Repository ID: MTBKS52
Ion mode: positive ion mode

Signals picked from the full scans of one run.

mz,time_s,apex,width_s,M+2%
184.991,999,2.0e1,4,-
601.558,999,1.7e1,5,-
661.661,999,1.2e1,5,-
111.523,999,1.2e1,5,-
670.611,1000,2.0e1,5,-
619.603,1000,1.9e1,6,-
129.995,1000,1.5e1,11,-
640.575,1000,1.3e1,3,-
586.534,1000,1.3e1,3,-
621.630,1000,2.8e1,2,-
633.611,1000,1.5e1,4,-
466.438,1000,1.0e1,5,-
626.572,1000,9.6e0,5,-
513.528,1000,6.1e0,5,-
652.667,1001,3.2e1,5,-
103.962,1001,2.6e1,11,-
574.550,1001,2.0e1,4,-
536.522,1001,3.2e1,3,-
524.509,1001,2.6e1,3,-
563.529,1001,2.1e1,5,-
539.549,1001,2.1e1,4,-
680.699,1001,1.5e1,4,-
514.504,1001,9.1e0,5,-
103.959,1002,2.4e1,18,-
535.507,1002,2.2e1,4,-
591.563,1002,2.1e1,5,-
129.989,1002,1.1e1,8,-
476.419,1002,7.1e0,10,-
338.344,1002,4.1e1,7,-
664.667,1002,3.0e1,8,-
610.627,1002,3.0e1,3,-
602.569,1002,2.8e1,7,-
147.937,1002,9.1e0,7,-
111.526,1002,7.1e0,5,-
141.966,1003,2.8e1,2,-
652.659,1003,2.8e1,5,-
658.629,1003,2.4e1,3,-
605.576,1003,2.1e1,10,-
105.959,1003,1.4e1,7,-
250.192,1003,1.0e1,4,-
182.978,1003,9.1e0,9,-
554.561,1003,3.0e1,8,-
609.619,1003,2.1e1,4,-
547.499,1003,1.9e1,6,-
549.512,1004,1.7e1,4,-
577.547,1004,1.6e1,5,-
678.677,1004,1.4e1,4,-
443.359,1004,1.3e1,4,-
679.684,1004,1.3e1,4,-
171.159,1004,6.1e0,4,-
552.546,1004,4.1e1,5,-
576.556,1004,3.3e1,7,-
676.681,1004,2.7e1,6,-
638.656,1004,2.2e1,3,-
546.510,1004,2.1e1,5,-
496.480,1004,1.9e1,5,-
556.570,1004,1.9e1,5,-
572.518,1004,1.8e1,9,-
112.114,1004,7.1e0,5,-
608.614,1005,4.6e1,7,-
622.622,1005,4.2e1,11,-
604.581,1005,4.1e1,9,-
582.594,1005,3.5e1,4,-
534.506,1005,2.7e1,4,-
690.688,1005,2.1e1,7,-
542.568,1005,2.0e1,5,-
537.506,1005,2.0e1,6,-
665.664,1005,1.5e1,3,-
143.966,1005,1.5e1,4,-
635.645,1005,1.5e1,3,-
646.628,1005,3.5e1,5,-
674.666,1005,2.8e1,5,-
565.539,1005,2.4e1,5,-
279.166,1005,1.6e1,3,-
639.667,1005,1.4e1,4,-
673.650,1005,9.1e0,7,-
540.550,1006,3.3e1,8,-
658.630,1006,2.1e1,8,-
653.662,1006,1.3e1,4,-
632.612,1006,3.8e1,8,-
562.538,1006,2.9e1,6,-
616.580,1006,2.9e1,7,-
567.560,1006,2.2e1,6,-
478.439,1006,9.8e0,3,-
100.094,1006,8.1e0,4,-
494.477,1007,1.5e1,3,-
716.715,1007,1.5e1,4,-
598.647,1007,1.4e1,3,-
636.633,1007,3.0e1,8,-
602.577,1007,2.9e1,4,-
583.603,1007,2.0e1,4,-
141.960,1007,1.9e1,7,-
746.761,1007,9.6e0,5,-
493.469,1007,8.1e0,5,-
662.652,1008,3.1e1,5,-
550.189,1008,3.1e1,3,-
105.955,1008,1.2e1,6,-
521.465,1008,1.0e1,4,-
425.211,1008,6.1e0,5,-
664.460,1008,5.8e0,5,-
618.594,1008,3.9e1,15,-
539.163,1008,3.8e1,5,-
182.193,1008,3.6e1,5,-
487.348,1008,1.2e1,4,-
568.578,1009,3.8e1,8,-
536.527,1009,3.0e1,3,-
143.964,1009,1.1e1,5,-
576.549,1009,4.3e1,7,-
552.554,1009,4.0e1,4,-
648.648,1009,3.6e1,3,-
590.576,1009,3.3e1,5,-
548.521,1009,3.2e1,9,-
525.519,1009,1.8e1,5,-
551.182,1009,1.7e1,6,-
704.716,1009,1.6e1,4,-
625.638,1009,1.5e1,9,-
641.575,1009,1.0e1,9,-
698.684,1009,9.7e0,5,-
927.248,1009,8.1e0,4,-
743.706,1009,6.1e0,4,-
578.575,1010,4.4e1,5,-
564.563,1010,3.7e1,6,-
688.683,1010,2.4e1,10,-
520.493,1010,2.3e1,10,-
546.496,1010,2.0e1,3,-
508.498,1010,1.8e1,4,-
265.970,1010,1.5e1,5,-
304.975,1010,1.0e1,4,-
744.748,1010,7.3e0,6,-
452.428,1010,7.1e0,6,-
147.935,1010,5.1e0,6,-
146.983,1010,2.9e1,8,-
149.028,1010,2.8e1,3,-
399.318,1010,1.6e1,5,-
603.570,1010,1.6e1,5,-
601.547,1010,1.4e1,6,-
112.117,1010,5.1e0,5,-
616.592,1011,2.8e1,6,-
173.082,1011,7.1e0,4,-
566.569,1011,4.3e1,16,-
393.307,1011,3.8e1,5,-
568.583,1011,3.2e1,3,-
141.964,1011,1.8e1,4,-
649.628,1011,1.6e1,4,-
507.455,1011,1.5e1,4,-
555.578,1011,1.1e1,2,-
513.512,1011,9.1e0,7,-
499.498,1011,7.7e0,6,-
594.589,1012,4.4e1,3,-
273.173,1012,3.8e1,13,-
690.677,1012,2.7e1,7,-
111.024,1012,2.1e1,3,-
701.680,1012,1.8e1,5,-
261.152,1012,5.1e0,4,-
610.624,1012,3.9e1,6,-
590.561,1012,3.1e1,6,-
602.561,1012,3.1e1,4,-
157.086,1012,1.1e1,9,-
170.099,1012,1.1e1,3,-
668.595,1012,8.1e0,4,-
522.503,1013,2.4e1,8,-
633.601,1013,2.2e1,3,-
577.558,1013,1.6e1,3,-
493.458,1013,1.2e1,4,-
495.467,1013,1.0e1,7,-
470.472,1013,1.0e1,6,-
464.430,1013,8.1e0,4,-
536.520,1013,3.7e1,6,-
624.645,1013,2.9e1,5,-
588.548,1013,2.9e1,8,-
633.624,1013,2.4e1,5,-
603.556,1013,2.2e1,5,-
642.597,1013,1.8e1,5,-
355.289,1013,1.3e1,5,-
707.572,1013,6.1e0,5,-
646.620,1014,3.2e1,3,-
708.660,1014,1.6e1,4,-
173.082,1014,7.1e0,4,-
648.649,1014,4.2e1,7,-
676.658,1014,3.6e1,5,-
492.460,1014,1.9e1,5,-
243.117,1014,1.3e1,6,-
564.556,1015,4.7e1,4,-
623.636,1015,2.5e1,5,-
443.331,1015,1.9e1,7,-
583.604,1015,1.8e1,3,-
541.560,1015,1.4e1,8,-
732.739,1015,1.3e1,4,-
545.402,1015,4.6e0,4,-
650.648,1016,3.3e1,6,-
102.094,1016,2.0e1,4,-
730.693,1016,1.6e1,7,-
243.894,1016,6.1e0,3,-
576.556,1016,4.1e1,6,-
604.578,1016,3.2e1,6,-
182.191,1016,2.8e1,5,-
674.659,1016,2.5e1,4,-
600.553,1016,2.1e1,4,-
663.645,1016,1.9e1,3,-
147.935,1016,8.1e0,5,-
607.597,1017,3.5e1,9,-
524.508,1017,2.9e1,3,-
652.667,1017,1.9e1,4,-
559.497,1017,1.7e1,3,-
535.516,1017,1.5e1,4,-
599.537,1017,1.0e1,3,-
719.688,1017,9.1e0,4,-
722.626,1017,7.7e0,4,-
713.650,1017,6.1e0,5,-
578.566,1017,4.5e1,14,-
568.575,1017,3.8e1,6,-
609.623,1017,2.1e1,4,-
645.617,1017,1.7e1,3,-
526.429,1017,1.3e1,5,-
592.578,1018,4.6e1,4,-
604.566,1018,3.6e1,7,-
646.630,1018,3.1e1,3,-
642.606,1018,2.3e1,6,-
555.557,1018,1.2e1,7,-
581.577,1019,2.4e1,7,-
673.643,1019,1.3e1,3,-
676.675,1019,3.2e1,4,-
588.556,1019,2.7e1,5,-
102.075,1019,1.1e1,4,-
199.191,1019,6.6e0,3,-
321.316,1020,4.3e1,4,-
512.527,1020,1.6e1,5,-
251.184,1020,1.6e1,6,-
129.991,1020,1.6e1,11,-
576.549,1020,4.3e1,5,-
522.494,1020,2.1e1,3,-
692.705,1020,2.0e1,4,-
484.486,1020,1.6e1,8,-
111.023,1020,1.4e1,4,-
551.542,1021,2.2e1,6,-
226.955,1021,1.8e1,5,-
558.524,1021,1.1e1,6,-
124.093,1021,1.0e1,3,-
586.527,1022,1.7e1,4,-
728.696,1022,1.4e1,4,-
304.977,1022,1.3e1,4,-
552.552,1022,4.5e1,7,-
602.573,1022,3.8e1,3,-
588.548,1022,3.0e1,4,-
649.638,1022,2.9e1,4,-
617.574,1022,2.5e1,3,-
523.498,1022,1.9e1,4,-
662.659,1023,4.7e1,14,-
658.640,1023,3.1e1,6,-
573.519,1023,2.5e1,6,-
528.547,1023,1.9e1,4,-
530.476,1023,1.2e1,6,-
557.495,1023,1.2e1,5,-
610.626,1023,4.5e1,4,-
672.638,1023,3.0e1,12,-
591.563,1023,2.6e1,4,-
660.646,1024,4.3e1,18,-
548.515,1024,3.3e1,9,-
129.991,1024,1.6e1,11,-
475.406,1024,5.5e0,5,-
621.624,1024,3.1e1,7,-
535.498,1024,2.4e1,6,-
506.476,1024,2.0e1,3,-
368.398,1024,2.0e1,4,-
509.491,1024,1.9e1,10,-
147.937,1024,1.6e1,6,-
229.144,1024,1.5e1,3,-
468.457,1024,1.3e1,3,-
616.587,1025,4.5e1,6,-
628.573,1025,3.1e1,7,-
534.496,1025,2.4e1,4,-
129.991,1025,1.6e1,11,-
650.654,1025,4.3e1,4,-
568.575,1025,4.3e1,6,-
664.676,1025,3.8e1,5,-
215.130,1025,2.6e1,7,-
702.681,1025,2.5e1,6,-
659.616,1025,2.2e1,5,-
498.500,1025,2.1e1,8,-
533.478,1025,2.0e1,4,-
718.721,1025,1.5e1,5,-
526.426,1025,1.4e1,6,-
726.674,1025,1.4e1,4,-
488.410,1025,1.1e1,4,-
419.323,1026,2.6e1,7,-
532.487,1026,2.0e1,7,-
521.482,1026,1.9e1,5,-
740.692,1026,1.0e1,8,-
136.023,1026,8.1e0,4,-
430.914,1026,6.1e0,5,-
621.609,1026,3.3e1,8,-
565.545,1026,2.8e1,4,-
665.670,1026,2.7e1,8,-
677.670,1026,2.4e1,4,-
217.112,1026,2.4e1,8,-
265.966,1026,2.3e1,4,-
549.523,1026,2.2e1,3,-
273.175,1027,4.8e1,5,-
742.505,1027,4.7e1,5,-
581.585,1027,3.1e1,8,-
570.593,1027,2.8e1,5,-
577.546,1027,2.4e1,5,-
355.293,1027,1.9e1,3,-
619.597,1027,3.4e1,4,-
508.487,1027,2.7e1,9,-
547.510,1027,2.0e1,5,-
521.492,1027,1.9e1,7,-
728.713,1027,1.7e1,6,-
454.441,1027,1.1e1,6,-
694.500,1028,4.7e1,7,-
562.542,1028,4.3e1,4,-
560.517,1028,3.7e1,5,-
399.315,1028,3.5e1,2,-
574.535,1028,3.4e1,17,-
591.562,1028,3.2e1,7,-
747.536,1028,2.6e1,3,-
682.645,1028,2.2e1,12,-
102.095,1028,1.7e1,12,-
528.547,1028,1.6e1,5,-
638.660,1028,4.5e1,8,-
644.601,1028,3.9e1,4,-
656.607,1028,2.9e1,6,-
682.700,1028,2.0e1,6,-
525.524,1028,1.9e1,7,-
507.466,1028,1.7e1,3,-
681.725,1028,1.3e1,3,-
182.196,1029,4.3e1,9,-
591.574,1029,2.9e1,7,-
391.293,1029,2.8e1,8,-
643.597,1029,2.7e1,4,-
743.492,1029,1.9e1,2,-
598.619,1029,1.9e1,5,-
736.798,1029,8.1e0,5,-
624.640,1029,4.2e1,7,-
698.219,1029,2.2e1,6,-
124.091,1029,1.1e1,4,-
537.521,1030,2.7e1,9,-
685.211,1030,2.7e1,5,-
633.609,1030,2.2e1,3,-
587.531,1030,2.1e1,8,-
547.498,1030,2.0e1,4,-
573.516,1030,1.6e1,3,-
576.548,1030,4.6e1,5,-
676.675,1030,4.1e1,4,-
524.516,1030,3.7e1,8,-
617.578,1030,3.5e1,8,-
686.220,1030,2.4e1,5,-
530.452,1030,1.6e1,4,-
697.612,1030,1.1e1,6,-
513.518,1030,9.1e0,2,-
602.560,1031,4.5e1,4,-
690.689,1031,3.2e1,17,-
658.637,1031,3.1e1,4,-
686.652,1031,3.0e1,7,-
465.412,1031,1.3e1,8,-
147.939,1031,9.8e0,5,-
112.118,1031,8.1e0,5,-
271.151,1031,7.6e0,3,-
632.607,1031,4.5e1,10,-
523.509,1031,2.4e1,4,-
708.726,1031,1.9e1,4,-
742.716,1031,1.4e1,8,-
623.626,1032,3.6e1,4,-
443.333,1032,3.4e1,4,-
710.634,1032,1.9e1,3,-
421.332,1032,1.7e1,10,-
518.473,1032,1.6e1,3,-
701.662,1032,1.6e1,5,-
671.624,1032,1.4e1,4,-
149.933,1032,1.1e1,3,-
442.319,1032,1.1e1,5,-
590.564,1033,4.8e1,13,-
588.550,1033,4.3e1,8,-
510.501,1033,3.4e1,10,-
522.516,1033,2.5e1,4,-
215.135,1033,2.5e1,7,-
533.489,1033,2.3e1,6,-
684.620,1033,2.1e1,4,-
413.281,1033,3.8e1,9,-
226.957,1033,3.0e1,9,-
706.706,1033,2.8e1,4,-
217.108,1033,2.6e1,5,-
146.983,1034,4.8e1,5,-
635.629,1034,3.5e1,7,-
678.673,1034,3.3e1,4,-
666.673,1034,3.2e1,6,-
611.627,1034,2.4e1,5,-
553.545,1034,2.2e1,4,-
703.699,1034,1.5e1,4,-
273.174,1034,4.5e1,10,-
520.489,1034,2.6e1,4,-
523.499,1034,2.4e1,4,-
750.537,1034,2.0e1,3,-
685.649,1034,1.6e1,5,-
510.509,1035,4.2e1,3,-
487.369,1035,3.7e1,17,-
674.659,1035,3.3e1,6,91
691.700,1035,2.2e1,3,-
615.570,1035,2.1e1,6,-
265.970,1035,3.2e1,9,-
